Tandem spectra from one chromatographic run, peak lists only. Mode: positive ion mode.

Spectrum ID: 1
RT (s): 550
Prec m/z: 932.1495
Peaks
135.100:7.6
320.248:9.6
349.266:5.8
351.227:6.8
553.926:5.6
559.469:6.2
612.935:6.4
638.338:5.6
661.115:6.6
765.491:6.0
847.562:11.4
851.547:7.0
873.895:6.6
920.115:10.6
922.608:9.2
927.666:5.8
928.638:8.6
928.884:7.2
929.682:8.0
930.123:9.4
930.623:23.6
932.142:100.0
//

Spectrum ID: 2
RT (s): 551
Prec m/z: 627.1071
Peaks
186.118:5.1
190.901:5.7
245.938:9.6
246.920:9.0
269.934:6.5
275.272:5.6
291.946:4.7
302.220:7.7
309.955:5.4
311.947:5.4
542.002:8.3
543.008:6.6
575.478:4.8
588.493:5.1
622.032:6.9
623.034:15.5
624.032:100.0
624.097:12.5
624.225:5.3
625.033:12.2
625.308:7.5
625.378:5.6
//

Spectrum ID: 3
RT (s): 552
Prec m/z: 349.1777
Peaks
179.042:64.9
182.115:100.0
183.060:51.4
193.088:56.8
193.120:73.0
230.157:48.7
231.132:59.5
291.261:46.0
305.173:46.0
322.110:46.0
333.205:46.0
334.185:56.8
347.178:48.7
347.262:48.7
347.340:56.8
//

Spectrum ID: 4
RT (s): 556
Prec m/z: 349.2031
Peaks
111.115:82.8
149.100:82.8
178.089:79.3
207.098:72.4
235.135:89.6
292.167:58.6
347.135:89.6
347.223:82.8
347.264:100.0
347.361:86.2
//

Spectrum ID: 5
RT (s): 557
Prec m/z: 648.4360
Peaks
81.032:6.5
108.084:11.4
117.090:12.7
137.135:8.7
195.802:9.2
204.063:10.4
215.141:9.2
217.115:7.5
250.070:9.2
253.067:7.7
273.184:8.0
312.249:8.2
496.340:6.5
526.385:8.0
622.419:7.2
626.052:7.5
628.766:7.0
630.342:7.2
630.949:7.0
640.437:8.5
645.463:22.9
648.442:100.0
//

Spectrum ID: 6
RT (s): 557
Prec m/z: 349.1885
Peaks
137.014:4.5
141.080:3.8
176.986:3.8
179.130:4.3
192.009:3.1
269.110:3.5
292.158:4.3
331.181:3.6
333.196:5.9
346.779:5.7
347.217:4.3
347.254:5.5
349.184:100.0
//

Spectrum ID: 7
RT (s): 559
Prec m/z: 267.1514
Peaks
181.094:66.7
210.167:92.6
211.106:100.0
231.068:81.5
233.080:59.2
265.144:70.4
//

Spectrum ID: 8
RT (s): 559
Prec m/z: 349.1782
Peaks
98.098:54.0
139.064:50.0
263.164:44.0
277.173:34.0
303.141:38.0
347.190:100.0
//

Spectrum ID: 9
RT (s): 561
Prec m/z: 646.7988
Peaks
115.085:47.7
117.090:81.5
186.121:58.5
214.137:50.8
215.141:87.7
231.175:49.2
239.118:44.6
253.846:61.5
267.174:100.0
273.187:93.9
335.179:47.7
396.377:46.2
475.014:47.7
485.340:52.3
565.194:55.4
621.411:44.6
627.428:49.2
628.061:50.8
643.297:46.2
643.595:60.0
644.435:75.4
645.294:56.9
//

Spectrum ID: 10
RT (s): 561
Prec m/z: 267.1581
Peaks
85.068:4.8
113.084:5.9
122.105:8.4
141.972:5.6
145.097:5.9
147.112:6.6
179.147:5.9
180.073:7.9
249.147:13.3
250.155:5.6
267.157:100.0
//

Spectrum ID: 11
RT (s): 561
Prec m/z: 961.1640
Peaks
137.055:9.9
157.099:9.1
279.126:13.4
327.105:9.5
358.814:17.4
429.298:10.7
446.289:9.5
466.243:11.5
553.341:10.7
672.964:10.3
832.537:9.5
863.483:9.9
877.449:10.7
881.570:9.9
937.629:10.3
947.964:13.8
957.655:15.4
957.701:15.4
958.530:11.5
958.678:28.5
959.651:47.0
961.161:100.0
//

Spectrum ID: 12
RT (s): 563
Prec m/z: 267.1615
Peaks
121.103:34.4
135.124:34.4
141.095:57.4
147.118:36.1
248.238:31.2
249.144:100.0
265.107:29.5
265.139:68.8
//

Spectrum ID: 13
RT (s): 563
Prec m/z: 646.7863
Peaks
79.066:34.0
101.096:36.9
117.090:100.0
146.112:35.0
186.127:35.0
193.141:38.8
195.001:28.1
228.815:80.6
242.848:29.1
244.180:38.8
246.940:31.1
247.829:28.1
248.160:29.1
359.990:28.1
361.228:32.0
485.186:35.0
485.838:31.1
643.506:34.0
643.998:34.0
644.304:45.6
644.439:29.1
645.276:34.0
//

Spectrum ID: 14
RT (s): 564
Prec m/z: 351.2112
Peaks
149.133:3.0
161.948:5.5
165.091:3.7
195.093:5.3
209.059:4.6
285.030:3.7
319.151:3.2
324.029:5.3
332.188:5.0
335.193:4.2
349.184:100.0
351.215:66.0
//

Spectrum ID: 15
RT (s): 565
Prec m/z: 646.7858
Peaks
81.028:60.0
125.022:54.0
155.067:64.0
155.108:64.0
170.003:52.0
267.180:100.0
269.127:58.0
272.120:66.0
273.002:68.0
273.192:88.0
309.827:84.0
334.974:54.0
361.234:74.0
401.158:58.0
429.310:58.0
496.831:52.0
505.337:56.0
561.359:64.0
583.886:64.0
604.755:96.0
644.514:54.0
646.779:54.0
//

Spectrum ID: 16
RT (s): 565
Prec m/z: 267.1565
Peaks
97.027:5.8
123.081:5.5
131.075:6.0
153.094:10.0
179.095:6.0
224.048:5.2
231.174:4.7
267.154:100.0
//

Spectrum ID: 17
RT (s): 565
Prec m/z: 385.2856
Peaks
173.012:45.8
178.170:26.5
179.110:27.7
225.033:20.5
269.045:39.8
297.098:24.1
319.846:30.1
321.306:19.3
338.348:100.0
344.042:24.1
364.092:49.4
382.939:28.9
383.175:25.3
383.207:19.3
383.280:54.2
383.319:26.5
383.443:28.9
//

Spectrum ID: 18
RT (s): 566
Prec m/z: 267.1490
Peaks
85.064:28.2
114.100:29.6
123.049:39.5
135.042:28.2
135.113:43.7
149.096:28.2
158.955:33.8
169.069:35.2
180.063:39.5
181.088:42.3
183.079:36.6
214.877:36.6
249.111:33.8
249.141:50.7
255.903:22.5
265.141:100.0
//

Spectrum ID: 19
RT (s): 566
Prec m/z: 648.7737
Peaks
115.085:18.8
117.099:13.5
137.105:14.1
145.048:16.1
175.131:13.5
195.150:17.2
244.174:15.6
282.260:14.6
299.228:13.0
313.159:13.5
330.725:18.8
342.216:16.1
351.204:31.3
352.294:15.6
481.187:13.5
619.402:16.1
624.420:20.3
640.416:14.6
645.502:31.8
645.556:15.1
647.239:14.1
648.782:100.0
//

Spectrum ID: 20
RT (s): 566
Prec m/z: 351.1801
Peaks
115.116:5.0
167.068:8.3
189.121:4.0
212.984:6.3
275.120:4.8
295.168:9.6
304.255:4.3
348.880:8.3
349.106:5.5
349.147:5.0
349.184:100.0
//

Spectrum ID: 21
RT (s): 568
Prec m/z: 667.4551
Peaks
115.082:9.2
157.104:7.5
175.129:7.8
215.143:7.3
247.837:9.4
248.168:7.8
260.940:7.5
267.177:7.5
279.185:11.6
337.244:7.5
369.241:7.1
454.729:7.3
594.824:7.5
629.525:7.3
640.926:7.1
649.590:8.5
665.108:8.7
665.237:8.0
665.319:8.7
665.444:19.8
665.954:13.2
667.451:100.0
//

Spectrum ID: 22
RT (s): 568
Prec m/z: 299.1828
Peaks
111.080:10.1
129.987:6.1
155.155:4.0
180.149:4.8
217.119:6.8
221.117:5.1
222.118:6.8
239.125:4.3
245.031:4.8
253.178:5.1
283.178:6.6
297.238:5.8
299.185:100.0
//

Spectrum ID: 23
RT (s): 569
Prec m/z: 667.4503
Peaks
117.090:8.3
175.039:6.4
175.137:6.7
190.134:7.1
291.231:5.2
301.210:5.6
305.874:6.0
317.192:6.5
343.892:6.9
385.225:5.8
400.757:5.4
503.240:6.4
505.540:6.0
524.350:5.4
608.382:6.4
655.457:6.7
661.878:6.2
662.066:8.7
664.385:6.7
664.493:8.5
665.473:9.8
667.453:100.0
//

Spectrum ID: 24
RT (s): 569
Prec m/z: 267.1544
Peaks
95.050:4.9
98.060:4.5
137.059:4.1
198.098:4.7
206.081:4.9
209.113:4.3
247.134:4.5
265.150:4.1
267.157:100.0
//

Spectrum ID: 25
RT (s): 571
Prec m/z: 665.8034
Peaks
115.092:36.7
117.085:30.0
161.053:34.4
179.069:28.9
192.998:35.5
195.149:42.2
223.097:32.2
233.170:62.2
247.828:42.2
296.018:35.5
318.229:38.9
388.457:47.8
438.781:31.1
495.300:34.4
496.329:32.2
496.982:28.9
551.321:81.1
551.363:40.0
614.620:38.9
661.463:31.1
662.825:28.9
663.455:100.0
//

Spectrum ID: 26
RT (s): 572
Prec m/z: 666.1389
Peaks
115.074:57.9
117.091:56.1
137.106:66.7
175.147:49.1
190.902:43.9
209.083:56.1
213.070:45.6
264.270:71.9
271.181:87.7
298.015:68.4
410.946:47.4
437.279:49.1
495.259:52.6
498.105:50.9
547.349:47.4
551.335:59.7
583.400:100.0
637.284:75.5
648.661:54.4
648.822:45.6
663.401:57.9
663.465:45.6
//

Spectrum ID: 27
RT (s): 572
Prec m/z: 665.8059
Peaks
124.113:79.5
157.103:66.7
217.102:64.1
267.175:74.4
313.232:82.0
331.154:64.1
349.184:74.4
351.726:82.0
364.255:74.4
380.194:64.1
451.196:71.8
506.353:100.0
543.347:64.1
638.237:64.1
642.848:69.2
662.367:69.2
662.508:64.1
663.515:61.5
665.797:74.4
//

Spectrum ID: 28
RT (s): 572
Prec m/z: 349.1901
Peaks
149.059:4.5
165.096:4.3
173.028:3.0
179.091:4.5
204.096:2.7
264.151:2.7
289.138:2.4
329.187:4.3
333.175:3.7
347.172:5.3
347.222:3.2
349.185:100.0
//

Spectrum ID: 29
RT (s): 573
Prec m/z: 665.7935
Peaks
117.088:43.4
139.077:55.3
166.128:42.1
175.133:46.0
181.083:48.7
233.211:44.7
244.153:36.8
262.201:39.5
267.856:36.8
273.190:42.1
313.196:51.3
332.241:36.8
349.251:44.7
364.248:39.5
445.287:44.7
554.576:36.8
583.397:51.3
586.936:39.5
621.709:44.7
625.453:38.2
663.168:39.5
663.454:100.0
//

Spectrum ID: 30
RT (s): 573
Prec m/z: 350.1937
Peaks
144.091:20.6
160.973:16.8
209.072:30.9
261.250:16.8
281.146:15.0
306.211:17.8
321.091:22.4
333.211:23.4
348.175:24.3
350.195:100.0
//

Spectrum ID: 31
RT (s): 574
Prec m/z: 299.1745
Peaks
109.102:83.9
121.101:67.7
135.969:67.7
149.134:54.9
281.176:67.7
297.147:100.0
//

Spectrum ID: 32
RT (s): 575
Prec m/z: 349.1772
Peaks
127.051:66.7
180.140:45.1
193.086:39.2
195.086:35.3
196.105:52.9
207.138:64.7
222.085:35.3
223.137:58.8
246.120:43.1
267.210:64.7
275.150:41.2
279.090:33.3
283.910:35.3
292.828:33.3
329.263:41.2
333.207:35.3
333.251:39.2
347.174:78.4
347.197:100.0
347.259:37.3
//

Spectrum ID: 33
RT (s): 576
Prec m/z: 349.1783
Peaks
89.059:25.9
172.050:24.7
181.090:25.9
183.023:32.9
187.967:29.4
223.099:22.4
245.967:23.5
279.123:18.8
291.104:24.7
305.267:22.4
317.078:24.7
347.177:100.0
347.218:23.5
//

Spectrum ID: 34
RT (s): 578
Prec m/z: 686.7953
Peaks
99.082:14.3
115.073:14.6
117.097:11.9
171.033:9.5
233.181:14.3
279.118:9.9
291.109:9.2
297.696:16.0
298.203:9.2
312.219:10.9
353.240:8.8
379.207:8.8
399.098:10.2
403.230:10.9
483.250:8.8
501.160:17.0
561.287:8.8
671.434:9.9
683.482:11.6
684.171:29.6
685.292:13.6
686.802:100.0
//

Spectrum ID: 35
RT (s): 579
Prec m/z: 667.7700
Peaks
87.042:45.1
117.093:70.4
175.137:78.9
217.008:45.1
258.163:53.5
325.217:53.5
380.238:66.2
394.706:52.1
445.280:54.9
466.286:49.3
498.036:45.1
517.344:67.6
574.231:42.2
577.364:46.5
582.898:56.3
584.406:53.5
663.133:43.6
664.429:52.1
665.442:74.7
665.954:88.7
666.144:66.2
666.201:100.0
//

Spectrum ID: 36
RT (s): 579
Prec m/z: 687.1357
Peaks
162.907:7.8
178.105:7.8
206.138:9.2
215.822:8.3
247.831:7.6
279.183:8.8
301.203:8.5
351.208:7.3
382.928:8.1
389.255:9.5
408.268:7.6
468.315:7.1
641.991:8.8
679.393:7.8
683.515:10.7
683.821:7.6
683.966:7.1
684.472:12.3
685.168:7.3
685.384:8.8
685.434:51.9
687.140:100.0
//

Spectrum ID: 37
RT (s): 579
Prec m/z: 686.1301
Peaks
108.088:17.4
116.078:15.6
151.113:19.1
157.120:13.3
163.075:13.3
227.813:24.3
292.160:14.5
301.197:36.4
316.189:12.7
325.162:16.8
330.728:20.2
350.929:12.7
363.913:15.0
375.203:13.3
387.206:13.3
464.195:19.1
519.220:15.0
629.372:13.9
668.142:16.2
683.453:15.6
683.957:19.7
686.128:100.0
//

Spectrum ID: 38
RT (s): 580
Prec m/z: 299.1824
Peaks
109.102:9.2
142.055:10.7
170.968:5.5
177.110:11.7
195.131:4.9
253.168:8.0
256.261:7.1
257.073:7.1
283.277:6.8
297.169:12.9
297.226:5.2
299.180:100.0
//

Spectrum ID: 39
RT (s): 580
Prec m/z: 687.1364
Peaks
157.102:8.5
201.074:9.8
207.017:8.8
217.158:10.8
262.191:11.1
287.183:11.7
302.212:9.8
331.223:11.1
350.780:8.5
385.040:11.1
389.255:8.5
403.239:11.1
553.385:9.1
563.409:10.8
604.104:8.5
643.384:9.1
668.118:8.5
683.495:14.0
683.940:10.1
684.449:13.4
685.439:30.0
687.140:100.0
//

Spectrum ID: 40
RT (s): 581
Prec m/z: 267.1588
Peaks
98.982:5.3
104.995:5.1
134.100:9.2
202.073:4.8
220.957:4.8
225.156:7.0
247.874:3.9
248.132:8.5
249.146:9.2
249.209:6.0
265.146:8.7
267.158:100.0
//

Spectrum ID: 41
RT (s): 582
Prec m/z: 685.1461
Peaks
172.101:39.3
173.012:32.2
186.121:31.0
214.135:35.7
215.157:100.0
229.147:39.3
267.153:31.0
280.112:42.8
288.047:31.0
300.921:29.8
306.208:32.2
319.261:41.7
343.823:34.5
351.178:31.0
383.123:33.3
467.237:31.0
525.334:38.1
602.520:51.2
604.090:33.3
677.443:48.8
681.237:35.7
683.542:51.2
//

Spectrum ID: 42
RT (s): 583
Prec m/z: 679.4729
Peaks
81.029:16.7
117.091:47.1
214.140:13.6
273.185:15.4
305.203:13.0
383.260:13.0
389.246:14.7
437.778:12.6
447.294:13.0
498.749:12.3
525.847:17.7
563.367:11.6
612.409:17.4
612.911:15.0
662.021:15.0
675.550:14.0
676.443:16.7
676.790:38.2
677.117:100.0
677.259:13.0
677.464:51.9
677.788:25.9
//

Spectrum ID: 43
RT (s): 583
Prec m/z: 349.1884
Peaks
111.077:3.0
151.095:5.1
181.082:3.6
293.174:5.1
327.975:6.4
331.130:4.1
331.188:3.4
347.022:4.1
347.169:19.3
347.212:8.4
349.188:100.0
//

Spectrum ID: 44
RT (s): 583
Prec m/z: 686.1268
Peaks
117.089:12.8
156.090:12.0
186.126:24.4
249.040:12.0
251.052:9.4
267.171:12.4
298.945:9.4
302.211:12.8
325.895:11.6
369.216:10.5
412.353:10.5
517.152:10.2
524.357:10.9
612.934:11.3
640.914:10.2
642.988:16.9
669.430:9.8
681.507:12.0
682.482:10.9
683.372:16.9
684.414:12.0
686.132:100.0
//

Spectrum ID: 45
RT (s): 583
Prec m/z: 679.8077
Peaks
81.032:10.7
115.079:14.9
117.093:19.4
173.079:11.0
185.114:14.1
215.145:12.3
227.812:12.8
228.145:15.2
233.179:10.7
247.159:21.7
247.831:35.9
248.166:24.3
287.195:13.1
305.198:11.5
408.270:16.7
583.918:12.8
670.940:12.8
676.787:91.9
677.117:100.0
677.459:77.2
677.795:42.9
678.123:16.2
//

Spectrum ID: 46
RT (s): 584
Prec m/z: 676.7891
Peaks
156.096:38.9
186.131:50.0
215.143:55.6
233.180:42.2
302.211:37.8
302.714:32.2
306.202:38.9
331.219:47.8
342.717:36.7
371.276:32.2
389.244:48.9
401.282:31.1
409.265:52.2
513.190:32.2
583.412:33.3
590.746:36.7
611.908:48.9
642.469:60.0
644.419:36.7
673.105:34.4
673.463:47.8
676.788:100.0
//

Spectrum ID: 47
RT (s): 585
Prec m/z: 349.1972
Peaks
119.956:23.7
206.169:51.3
211.131:22.4
281.131:22.4
333.171:22.4
347.109:25.0
347.189:100.0
//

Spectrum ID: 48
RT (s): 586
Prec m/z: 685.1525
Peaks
99.079:44.3
123.043:42.9
151.068:35.7
236.841:41.4
306.204:42.9
313.198:100.0
323.200:38.6
331.218:51.4
351.257:54.3
359.172:35.7
367.215:37.1
388.707:40.0
415.225:37.1
510.123:54.3
521.962:44.3
523.239:48.6
525.330:38.6
663.694:72.9
670.473:37.1
681.463:81.4
682.129:42.9
683.454:61.4
//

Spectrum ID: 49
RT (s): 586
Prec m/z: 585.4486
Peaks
80.947:6.1
82.946:6.1
123.040:5.2
161.037:6.4
193.082:5.4
243.277:7.1
247.041:5.4
247.172:5.2
251.135:5.9
279.118:5.9
279.901:5.4
309.232:6.9
323.156:10.8
397.010:5.9
418.203:6.1
419.197:5.7
431.772:6.9
491.297:6.6
569.319:6.1
582.408:6.1
583.282:8.4
585.446:100.0
//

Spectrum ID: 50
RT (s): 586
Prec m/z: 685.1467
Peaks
132.985:66.1
178.165:60.4
195.811:73.6
215.147:62.3
231.026:52.8
233.178:100.0
253.103:98.1
307.273:58.5
350.222:49.1
421.265:52.8
438.312:71.7
445.276:96.3
467.306:71.7
503.322:49.1
515.019:56.6
545.363:56.6
600.578:56.6
643.122:60.4
681.473:49.1
683.325:96.3
683.416:52.8
683.488:73.6
//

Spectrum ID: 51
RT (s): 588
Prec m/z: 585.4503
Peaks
89.057:2.0
153.054:1.5
239.029:1.6
241.113:1.6
249.864:1.8
251.088:2.2
258.894:2.1
264.140:1.8
267.146:2.0
283.119:1.8
302.130:1.8
307.003:2.3
373.074:1.6
382.194:1.6
413.236:1.6
420.040:1.8
529.389:5.9
530.537:2.2
565.024:1.8
583.040:2.5
583.344:3.0
585.449:100.0
//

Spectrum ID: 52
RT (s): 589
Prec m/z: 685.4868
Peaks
81.032:53.3
175.136:41.7
191.071:55.0
201.161:40.0
251.193:38.3
253.849:38.3
309.199:100.0
309.267:41.7
320.162:43.4
343.163:46.7
355.262:48.3
368.184:43.4
381.262:38.3
422.289:51.7
475.314:48.3
533.341:38.3
552.358:41.7
584.846:53.3
585.072:58.3
683.327:41.7
683.439:46.7
//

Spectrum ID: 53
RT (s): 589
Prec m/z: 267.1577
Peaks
119.039:6.9
125.095:6.6
163.113:5.3
179.051:6.3
182.063:7.4
196.199:4.1
197.977:4.3
213.161:5.1
235.103:10.9
248.143:6.6
249.143:13.5
250.136:8.4
263.007:6.1
265.139:9.6
267.159:100.0
//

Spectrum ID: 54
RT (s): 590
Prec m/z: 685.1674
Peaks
87.040:40.5
101.094:44.6
145.081:43.2
186.120:41.9
195.803:47.3
233.083:43.2
233.818:44.6
247.828:45.9
394.744:48.6
417.286:41.9
447.288:50.0
526.362:45.9
532.302:55.4
603.425:40.5
679.708:52.7
680.834:45.9
681.193:48.6
681.465:98.6
681.784:66.2
681.918:41.9
682.120:100.0
683.440:45.9
//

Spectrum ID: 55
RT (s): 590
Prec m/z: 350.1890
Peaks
129.984:39.5
161.101:23.7
190.904:22.4
231.160:30.3
249.137:27.6
266.085:25.0
289.139:25.0
328.055:27.6
328.212:28.9
331.150:51.3
348.194:22.4
350.189:100.0
//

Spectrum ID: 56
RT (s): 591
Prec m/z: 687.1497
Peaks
137.106:52.1
166.126:31.9
195.804:34.0
213.104:34.0
215.147:60.6
225.072:37.2
244.153:36.2
247.827:36.2
305.875:34.0
351.230:31.9
408.256:31.9
409.268:50.0
545.368:55.3
568.381:31.9
587.332:40.4
590.905:36.2
612.402:35.1
624.928:37.2
684.460:34.0
684.962:35.1
685.426:57.4
685.470:100.0
//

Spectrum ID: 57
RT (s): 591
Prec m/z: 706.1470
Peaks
135.002:10.1
175.136:9.8
186.124:9.5
192.072:10.1
264.170:11.0
267.059:11.3
307.703:11.6
428.980:9.8
431.334:10.4
447.309:9.2
457.411:11.3
467.302:10.7
506.683:9.5
529.347:11.0
553.868:9.5
571.051:9.8
686.797:10.7
687.120:11.3
700.129:11.6
703.502:24.1
704.481:11.0
706.150:100.0
//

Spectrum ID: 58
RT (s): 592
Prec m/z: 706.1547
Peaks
215.150:7.9
264.171:9.9
267.842:7.9
309.220:11.1
367.166:8.2
377.246:7.6
379.232:8.7
381.201:11.4
438.785:8.5
493.666:11.4
540.188:8.7
603.411:8.2
612.423:8.7
631.429:9.6
657.267:11.4
688.128:10.2
702.808:12.2
703.015:9.3
703.439:11.7
704.294:7.9
704.505:11.1
706.150:100.0
//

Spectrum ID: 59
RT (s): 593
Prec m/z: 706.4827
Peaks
79.065:6.9
87.045:12.7
108.083:8.9
185.119:7.1
203.072:7.6
247.831:8.7
267.174:18.9
302.209:7.3
319.971:9.4
330.235:8.7
336.724:8.9
351.265:7.8
351.903:6.9
474.823:7.1
516.350:8.7
545.279:7.6
663.673:9.4
703.827:11.6
704.302:7.1
704.511:10.5
704.849:7.3
706.477:100.0
//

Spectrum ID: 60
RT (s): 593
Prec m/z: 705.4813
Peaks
184.040:13.1
211.107:12.3
214.138:18.0
304.813:13.9
331.223:14.3
339.088:11.9
371.132:11.9
380.747:13.1
409.264:15.2
416.181:13.9
435.277:14.3
610.232:12.7
624.089:11.5
649.599:14.3
681.221:12.7
686.811:12.7
697.689:11.9
698.145:13.1
702.809:19.3
703.299:12.7
703.489:28.7
705.481:100.0
//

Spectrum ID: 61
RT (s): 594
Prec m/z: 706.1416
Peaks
99.078:6.2
171.102:6.8
251.815:6.0
264.178:9.9
264.994:6.2
267.161:7.0
286.851:6.6
307.730:6.2
363.238:6.4
493.663:7.8
537.346:6.4
603.750:6.0
612.400:7.0
612.918:8.0
670.448:12.9
677.266:9.4
687.119:11.5
703.485:16.2
703.571:9.4
703.824:13.8
704.497:14.0
706.148:100.0
//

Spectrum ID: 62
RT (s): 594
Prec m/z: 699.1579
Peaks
80.946:10.4
185.120:9.7
186.125:22.6
187.006:11.0
228.847:12.6
241.833:15.7
242.958:11.6
244.159:14.5
247.830:12.9
315.868:12.3
350.222:21.4
438.272:12.3
458.836:11.0
695.479:14.1
695.713:15.4
696.133:42.8
696.474:100.0
696.805:45.9
697.131:38.1
697.340:13.8
697.441:12.9
697.514:14.1
//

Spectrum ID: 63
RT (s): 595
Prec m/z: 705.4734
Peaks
117.091:14.9
190.909:14.9
206.146:11.6
217.085:15.3
233.186:13.7
248.165:14.1
267.108:12.9
267.182:12.5
304.218:13.7
317.174:15.7
364.253:14.1
409.766:13.3
447.292:12.9
501.370:14.9
561.867:14.1
643.095:13.3
643.229:14.1
649.496:15.7
662.456:13.3
667.703:20.5
702.321:11.6
705.483:100.0
//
